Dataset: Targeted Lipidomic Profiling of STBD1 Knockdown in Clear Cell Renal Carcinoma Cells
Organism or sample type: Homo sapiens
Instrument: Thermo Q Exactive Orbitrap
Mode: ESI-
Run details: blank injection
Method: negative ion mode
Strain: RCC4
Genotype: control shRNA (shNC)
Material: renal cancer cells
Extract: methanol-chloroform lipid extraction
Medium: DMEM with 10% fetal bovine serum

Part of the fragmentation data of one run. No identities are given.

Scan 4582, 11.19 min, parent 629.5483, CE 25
97.4799:100 113.5902:19 147.9419:19 156.2607:18 199.7083:20 270.4722:19 289.4358:20

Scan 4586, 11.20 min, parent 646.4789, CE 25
78.9175:100 80.9151:14 128.9456:8 156.8384:9

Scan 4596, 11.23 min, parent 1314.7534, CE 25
75.9670:21 77.0953:21 112.9845:100 136.9035:21 138.0775:19 179.0556:34 316.7244:19 367.7941:22 429.2243:20 537.4902:21 636.1412:24 725.7279:22 821.1954:22 875.8135:24 903.1458:21 1132.7650:60 1255.8585:22

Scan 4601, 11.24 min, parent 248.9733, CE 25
112.9844:2 248.9732:100

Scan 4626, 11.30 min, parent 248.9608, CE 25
112.9844:100

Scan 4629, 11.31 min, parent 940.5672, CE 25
94.1232:7 112.9843:34 186.2350:8 357.2797:100 464.3150:13 532.4277:9 804.5867:53

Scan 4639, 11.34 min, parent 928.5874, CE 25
112.9844:100 155.0721:6 160.8312:8 180.9713:11 477.1008:7 713.2381:7 855.7125:8

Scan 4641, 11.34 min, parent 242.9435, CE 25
146.9601:26 174.9553:100 190.2370:4 225.1495:12

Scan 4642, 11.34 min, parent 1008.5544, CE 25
112.9843:67 199.7628:13 357.2812:100 460.8369:15 630.8055:17 804.5911:60

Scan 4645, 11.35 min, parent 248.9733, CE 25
112.9844:2 248.9731:100

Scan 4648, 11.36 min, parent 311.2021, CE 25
146.9593:7 149.0964:13 174.9554:90 233.1429:6 283.9091:6 307.1456:7 311.1996:100

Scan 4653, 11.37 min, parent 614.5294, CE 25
97.4750:78 97.4806:100 297.8915:51

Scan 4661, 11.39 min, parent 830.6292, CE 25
87.8807:24 138.1841:24 155.1010:24 281.2489:100 394.9529:26 405.0737:25 770.5714:37 779.4332:28 830.6365:53

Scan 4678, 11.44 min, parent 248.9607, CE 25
112.9843:100

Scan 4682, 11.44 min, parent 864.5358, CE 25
80.9528:5 112.9842:5 147.8612:4 276.0192:4 281.2486:100 309.2799:39 321.0108:4 359.2187:4 436.2771:5 464.3173:9 602.7131:5 623.3288:5 728.5596:75 796.5637:7

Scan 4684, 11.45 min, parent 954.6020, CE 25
112.9845:100 126.8791:4 482.1341:5 507.6642:5 571.4590:5

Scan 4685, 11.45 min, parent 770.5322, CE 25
76.9939:8 241.2170:6 255.2328:100 281.2480:18 283.2635:14 307.2644:35 420.0500:8 464.3120:9 702.5449:30

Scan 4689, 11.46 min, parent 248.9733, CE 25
112.9843:2 248.9732:100

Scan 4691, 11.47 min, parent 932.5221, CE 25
112.9843:31 115.0077:4 158.9761:6 198.2295:5 281.2487:100 309.2812:16 464.3149:6 728.5605:80 768.2771:5 796.5522:10 889.0771:6

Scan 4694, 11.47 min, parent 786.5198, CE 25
75.9627:5 218.1920:5 242.9444:5 272.2557:5 281.2483:100 286.0063:4 309.2789:16 314.8112:5 333.0807:4 370.8580:5 385.4592:5 464.3231:6 575.6138:5 728.5646:28 786.5173:22

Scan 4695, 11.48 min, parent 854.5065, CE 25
89.0226:11 101.0225:18 102.9553:14 113.0229:11 119.0349:8 281.2491:100 309.2773:9 339.8828:9 437.1844:10 646.6118:27 728.5596:27 785.0382:11 786.5170:34 808.6630:22

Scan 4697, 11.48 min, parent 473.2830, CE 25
97.4770:21 101.5047:3 135.2319:4 135.3695:4 230.2601:4 405.9512:4 473.2825:100

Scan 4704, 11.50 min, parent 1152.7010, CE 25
81.9946:3 86.8642:3 89.0226:4 101.0225:3 112.9844:100 116.0037:3 168.0390:4 174.9556:4 180.9729:9 230.2212:4 242.9443:4 970.7167:11

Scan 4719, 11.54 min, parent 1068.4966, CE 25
96.9679:23 112.9843:98 149.1316:16 208.9625:15 248.9613:25 281.2486:91 293.9246:15 358.1949:17 448.6962:16 728.5632:100

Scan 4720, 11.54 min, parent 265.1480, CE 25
88.6085:6 96.9584:10 219.8448:10 265.1480:100

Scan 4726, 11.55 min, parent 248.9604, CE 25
112.9844:100

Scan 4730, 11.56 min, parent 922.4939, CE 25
88.0529:14 102.9552:67 133.9849:16 193.2252:15 223.9542:16 281.2490:100 534.8886:18 579.0366:15 588.9165:16 728.5612:35 776.6563:16 786.5226:30

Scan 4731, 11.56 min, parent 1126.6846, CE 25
102.9549:18 112.9844:100 580.6630:27 728.5554:11 944.6895:14

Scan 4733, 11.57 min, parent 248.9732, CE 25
112.9844:2 248.9732:100

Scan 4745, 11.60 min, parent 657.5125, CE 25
80.7786:23 97.4789:72 98.7724:23 109.4178:28 119.0903:23 123.7284:32 255.2321:100

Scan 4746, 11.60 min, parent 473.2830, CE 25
113.8390:3 234.1010:3 262.7921:3 276.1784:3 473.2817:100

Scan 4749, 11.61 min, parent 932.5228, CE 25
88.1192:7 100.0341:7 112.9840:26 281.2489:100 309.2801:12 461.7078:8 467.3035:8 580.9188:9 728.5616:73 796.5499:10

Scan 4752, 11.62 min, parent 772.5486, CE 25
75.9127:7 182.9834:9 197.9762:6 255.2327:100 281.2479:10 283.2626:9 358.7343:8 666.2531:9 704.5648:51

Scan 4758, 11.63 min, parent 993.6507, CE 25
112.9844:100 180.9720:9 312.7998:3 496.4459:3 536.1164:3 797.6465:8 879.9561:3

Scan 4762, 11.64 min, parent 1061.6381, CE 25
102.9553:4 112.9843:100 180.9722:6 248.9601:7 578.2837:4 675.1787:4 916.6584:6 934.6544:5

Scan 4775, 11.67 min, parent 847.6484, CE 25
78.9568:11 116.0255:10 168.0421:19 248.1049:8 393.9640:8 580.6139:30 797.6550:100

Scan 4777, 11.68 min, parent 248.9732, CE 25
112.9844:2 248.9732:100

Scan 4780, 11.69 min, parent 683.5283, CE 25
82.8957:56 161.1359:56 199.1894:53 255.2340:100 281.2480:90 393.4587:72 505.3166:84 522.5870:70 661.7186:75

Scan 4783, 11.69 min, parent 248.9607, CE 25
112.9844:100

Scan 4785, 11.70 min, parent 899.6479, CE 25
112.9843:100 231.8318:4 489.5546:5 771.6417:7 850.8809:5

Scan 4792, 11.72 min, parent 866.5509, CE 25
100.8541:3 112.9843:9 140.1847:4 152.9946:10 237.9982:4 281.2193:7 281.2487:100 309.2804:7 327.1581:4 332.0588:4 339.3266:12 466.3307:6 475.3156:5 482.7151:5 602.3442:8 728.1083:5 730.5759:56 730.7737:4 779.5638:5 798.5555:9

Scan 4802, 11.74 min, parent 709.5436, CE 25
91.0957:57 281.2470:100 334.0110:57 348.2781:59

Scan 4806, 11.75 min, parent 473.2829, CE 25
97.4761:16 99.7223:6 149.0916:6 353.8493:5 473.2818:100

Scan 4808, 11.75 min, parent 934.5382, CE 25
112.9837:31 174.7832:13 208.2305:13 281.2488:100 580.7433:41 730.5762:80 798.5717:15 866.5871:42

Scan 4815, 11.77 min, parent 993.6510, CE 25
96.8768:6 112.9843:100 127.0651:6 180.9727:11 183.8840:7 283.0796:7 354.1670:8 518.2263:6 797.6539:9

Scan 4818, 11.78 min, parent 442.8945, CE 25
102.9554:100 112.9838:25 164.2066:16 235.8030:18 238.9310:28 256.7608:17 371.3066:17 383.8098:18 426.8147:17

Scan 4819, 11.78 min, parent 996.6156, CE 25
112.9844:100 580.5333:8 580.6779:32 872.4917:9 889.3276:9 892.3690:10

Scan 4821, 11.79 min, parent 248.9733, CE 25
112.9844:2 248.9731:100

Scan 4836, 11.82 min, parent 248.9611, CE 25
112.9844:100

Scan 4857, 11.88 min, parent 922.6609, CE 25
97.4765:4 97.4823:3 112.9844:100 267.5904:2

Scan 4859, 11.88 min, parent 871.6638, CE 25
96.9677:94 133.9513:62 144.0969:67 152.9950:100 284.8958:74 319.9584:86 332.1443:81
